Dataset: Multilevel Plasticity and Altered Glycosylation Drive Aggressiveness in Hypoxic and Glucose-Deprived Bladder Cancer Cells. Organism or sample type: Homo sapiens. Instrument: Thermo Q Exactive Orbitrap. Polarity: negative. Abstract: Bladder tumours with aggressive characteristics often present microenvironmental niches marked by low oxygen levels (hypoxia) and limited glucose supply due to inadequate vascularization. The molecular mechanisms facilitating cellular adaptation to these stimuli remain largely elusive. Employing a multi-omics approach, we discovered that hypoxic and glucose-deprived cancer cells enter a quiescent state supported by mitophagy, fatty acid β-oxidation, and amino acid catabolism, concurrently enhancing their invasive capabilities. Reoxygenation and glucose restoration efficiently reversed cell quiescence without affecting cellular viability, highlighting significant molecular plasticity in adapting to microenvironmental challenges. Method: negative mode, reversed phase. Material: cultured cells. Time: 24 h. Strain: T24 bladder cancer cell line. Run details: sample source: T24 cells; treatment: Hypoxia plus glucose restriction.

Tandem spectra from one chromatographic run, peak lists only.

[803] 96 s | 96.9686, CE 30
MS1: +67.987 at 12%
S, >50%: 78.9579
W, <15%: 79.9562 96.9683

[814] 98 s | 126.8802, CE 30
S, >50%: 126.8803
W, <15%: 82.5578

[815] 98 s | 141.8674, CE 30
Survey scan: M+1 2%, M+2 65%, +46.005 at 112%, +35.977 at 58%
S, >50%: 141.8674
W, <15%: 53.9592 112.9224 123.9018

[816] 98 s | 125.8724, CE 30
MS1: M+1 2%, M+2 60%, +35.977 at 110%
S, >50%: 125.8725
M, 15-50%: 119.0302 122.8934

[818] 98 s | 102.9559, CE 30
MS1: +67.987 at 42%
S, >50%: 57.0333 58.0006 59.0126 74.9607 87.9242
M, 15-50%: 58.9316 59.9357 65.0085

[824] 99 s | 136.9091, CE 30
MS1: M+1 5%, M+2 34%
S, >50%: 92.9189
W, <15%: 87.9241 93.0335

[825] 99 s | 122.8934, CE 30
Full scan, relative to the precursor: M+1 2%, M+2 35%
S, >50%: 78.9970 122.8930
M, 15-50%: 61.9871 95.0128
W, <15%: 87.9242 94.9922 105.9352

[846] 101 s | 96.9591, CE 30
S, >50%: 78.9579 96.9591
W, <15%: 79.9563

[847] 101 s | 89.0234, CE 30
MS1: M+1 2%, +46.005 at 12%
S, >50%: 89.0234
W, <15%: 76.8959 79.3372 87.0074

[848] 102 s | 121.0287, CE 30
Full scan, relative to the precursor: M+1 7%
S, >50%: 121.0287
M, 15-50%: 61.9870
W, <15%: 50.9698 70.0377 77.9420 89.9580 93.0335

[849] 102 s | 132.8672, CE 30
S, >50%: 132.8672
M, 15-50%: 96.9685
W, <15%: 51.0310 70.0503 71.0126 75.0938 78.9578 88.0395 115.0028

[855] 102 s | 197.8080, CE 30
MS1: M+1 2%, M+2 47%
S, >50%: 162.8387 197.8081
M, 15-50%: 160.8417
W, <15%: 61.9872 103.9192 122.8933 123.9013 153.8993
